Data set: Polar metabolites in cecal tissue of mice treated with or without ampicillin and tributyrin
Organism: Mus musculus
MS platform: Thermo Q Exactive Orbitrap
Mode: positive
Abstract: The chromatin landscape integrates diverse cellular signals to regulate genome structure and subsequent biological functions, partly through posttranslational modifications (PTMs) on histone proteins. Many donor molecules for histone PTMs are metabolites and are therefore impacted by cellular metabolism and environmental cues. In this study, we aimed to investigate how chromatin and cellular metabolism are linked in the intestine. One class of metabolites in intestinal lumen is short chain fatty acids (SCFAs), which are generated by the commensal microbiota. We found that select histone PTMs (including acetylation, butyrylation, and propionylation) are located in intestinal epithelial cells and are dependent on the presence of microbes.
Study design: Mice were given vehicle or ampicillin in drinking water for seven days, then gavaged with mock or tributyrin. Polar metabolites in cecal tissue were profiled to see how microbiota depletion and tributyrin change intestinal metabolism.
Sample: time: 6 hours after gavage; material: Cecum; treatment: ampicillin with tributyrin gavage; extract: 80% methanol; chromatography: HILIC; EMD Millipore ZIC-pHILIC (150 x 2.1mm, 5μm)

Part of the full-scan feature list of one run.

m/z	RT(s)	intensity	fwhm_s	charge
492.323	112	6.4e5	9	1
469.271	112	2.5e5	11	-
844.618	112	7.0e4	7	-
804.585	112	5.3e4	7	-
387.289	114	2.9e5	13	1
363.289	114	1.6e5	15	1
369.351	114	9.4e4	11	1
862.558	114	5.7e5	13	1
628.537	114	4.7e5	9	-
447.287	114	4.3e5	16	1
701.511	114	4.2e5	16	-
623.504	114	4.1e5	15	1
843.515	114	4.1e5	11	1
810.527	114	4.0e5	13	1
858.527	114	3.9e5	13	1
795.517	114	3.5e5	13	1
825.506	114	3.5e5	11	1
785.511	114	3.4e5	13	1
783.496	114	3.3e5	13	1
845.531	114	3.0e5	13	1
794.567	114	3.0e5	7	-
703.525	114	2.4e5	11	1
729.541	114	2.4e5	11	1
725.509	114	2.3e5	11	1
692.522	114	2.3e5	15	-
841.499	114	2.2e5	13	1
753.542	114	2.1e5	11	1
793.501	114	2.0e5	11	-
626.521	114	2.0e5	7	-
445.271	114	1.8e5	11	1
491.293	114	1.7e5	11	-
749.585	114	1.7e5	11	-
740.522	114	1.7e5	11	1
832.582	114	1.6e5	7	1
672.342	114	1.5e5	9	-
789.575	114	1.5e5	9	-
806.569	114	1.5e5	7	1
650.522	114	1.4e5	6	-
775.493	114	1.4e5	9	-
808.585	114	1.4e5	9	1
780.554	114	1.4e5	7	-
782.569	114	1.3e5	7	1
752.524	114	1.3e5	7	-
704.558	114	1.2e5	7	-
823.491	114	1.2e5	7	-
536.277	114	1.2e5	9	-
702.543	114	1.1e5	11	-
759.495	114	1.1e5	6	-
730.574	114	1.0e5	7	-
726.542	114	9.9e4	9	-
754.575	114	9.8e4	9	-
695.504	114	9.7e4	7	-
810.598	114	9.5e4	7	1
717.526	114	9.5e4	9	-
778.537	114	9.5e4	9	-
612.543	114	9.1e4	6	-
728.558	114	9.0e4	11	-
728.527	114	8.8e4	7	-
647.504	114	8.8e4	7	-
467.256	114	8.1e4	7	-
811.562	114	8.0e4	7	-
798.594	114	7.6e4	7	-
539.277	114	7.1e4	6	-
851.629	114	6.8e4	6	-
687.531	114	6.1e4	7	-
830.568	114	5.9e4	7	-
865.502	114	5.8e4	7	-
563.539	114	5.6e4	9	-
739.563	114	5.5e4	6	-
835.596	114	5.1e4	7	-
361.274	115	3.4e5	15	1
311.258	115	1.4e5	16	1
335.258	115	1.2e5	16	1
359.258	115	1.1e5	15	1
389.305	115	7.7e4	13	1
812.541	116	6.6e5	13	1
814.556	116	3.8e5	11	1
816.574	116	3.7e5	11	1
834.528	116	3.7e5	11	1
813.579	116	2.5e5	13	-
512.277	116	2.5e5	11	1
777.505	116	2.4e5	9	-
827.521	116	2.2e5	9	1
797.529	116	2.1e5	11	-
488.325	116	1.8e5	7	-
817.500	116	1.7e5	13	1
755.520	116	1.5e5	11	-
753.506	116	1.5e5	9	1
799.492	116	1.3e5	11	-
521.266	116	1.2e5	9	-
490.292	116	1.2e5	11	-
502.340	116	9.6e4	7	-
440.268	116	9.6e4	7	-
810.563	116	9.4e4	7	-
856.643	116	8.3e4	7	-
761.543	116	8.1e4	7	-
530.288	116	7.6e4	7	-
444.299	116	7.4e4	7	-
809.512	116	7.0e4	7	-
802.570	116	6.5e4	9	-
773.531	118	5.3e5	25	-
625.519	118	4.9e5	18	-
771.512	118	4.4e5	22	1
649.520	118	3.7e5	15	-
460.294	118	2.7e5	14	-
808.663	118	1.8e5	9	-
818.591	118	1.4e5	5	-
799.643	118	1.2e5	9	-
416.267	119	5.0e4	13	-
591.534	119	6.5e5	13	1
682.363	119	4.0e5	9	-
597.487	119	2.6e5	13	-
532.351	119	1.6e5	9	-
581.242	121	6.2e5	9	-
747.516	121	5.2e5	14	-
536.165	121	5.0e5	11	-
702.213	121	4.1e5	7	1
741.639	121	3.4e5	7	-
869.722	121	3.3e5	9	-
554.176	121	3.0e5	9	-
629.478	121	2.9e5	7	-
504.320	121	2.7e5	11	-
547.472	121	2.5e5	7	-
452.394	121	2.5e5	9	-
776.231	121	2.2e5	11	-
867.705	121	2.1e5	9	-
629.194	121	1.8e5	7	-
780.632	121	1.8e5	11	-
749.425	121	1.6e5	9	-
277.180	123	3.7e5	13	1
149.023	123	3.1e5	12	-
259.169	123	2.1e5	13	1
197.081	123	1.7e5	12	-
279.159	123	7.9e4	14	-
221.117	123	7.8e4	13	-
367.336	123	5.2e4	9	-
619.529	123	6.8e5	11	1
549.487	123	6.7e5	13	1
678.566	123	6.5e5	11	-
573.488	123	6.5e5	11	1
647.460	123	5.8e5	11	1
626.538	123	5.8e5	11	-
844.644	123	5.7e5	9	1
632.524	123	5.6e5	11	-
640.515	123	5.3e5	7	-
468.389	123	4.9e5	18	-
828.649	123	4.2e5	11	1
853.727	123	4.1e5	11	-
686.358	123	3.3e5	9	-
497.326	123	2.9e5	11	-
496.421	123	2.9e5	9	-
471.238	123	2.7e5	5	-
621.544	123	2.7e5	7	-
563.503	123	2.6e5	13	-
527.301	123	2.5e5	7	-
313.274	124	4.8e5	14	1
135.080	124	3.8e5	7	-
341.305	124	3.1e5	11	1
173.133	124	3.0e5	11	-
429.373	124	1.8e5	7	1
163.148	124	1.8e5	9	-
109.101	124	1.5e5	14	-
215.128	124	1.5e5	14	-
399.251	124	1.5e5	14	-
320.207	124	1.3e5	18	-
269.081	124	1.2e5	11	-
254.211	124	1.2e5	9	-
211.169	124	1.0e5	12	-
383.331	124	1.0e5	9	-
256.227	124	1.0e5	25	-
385.346	124	1.0e5	9	-
419.316	124	9.9e4	12	-
355.369	124	9.3e4	7	-
334.310	124	9.1e4	12	-
343.154	124	8.8e4	12	-
263.128	124	8.7e4	12	-
371.316	124	8.4e4	11	-
227.128	124	8.3e4	11	-
380.337	124	7.1e4	20	-
424.364	124	6.8e4	18	-
421.318	124	6.7e4	9	-
272.222	124	6.7e4	9	-
149.133	124	6.5e4	9	-
429.264	124	6.2e4	9	-
336.311	124	5.8e4	21	-
414.227	124	5.5e4	9	-
135.117	124	5.4e4	16	-
93.070	124	5.1e4	11	-
678.331	125	7.0e5	11	1
660.578	125	6.5e5	9	-
613.483	125	6.4e5	12	1
679.569	125	6.3e5	11	-
652.499	125	6.3e5	9	-
646.613	125	5.8e5	7	-
625.541	125	5.0e5	7	-
593.514	125	4.9e5	12	-
628.602	125	4.5e5	7	-
696.526	125	4.4e5	12	-
599.287	125	4.0e5	9	-
669.332	125	3.7e5	7	-
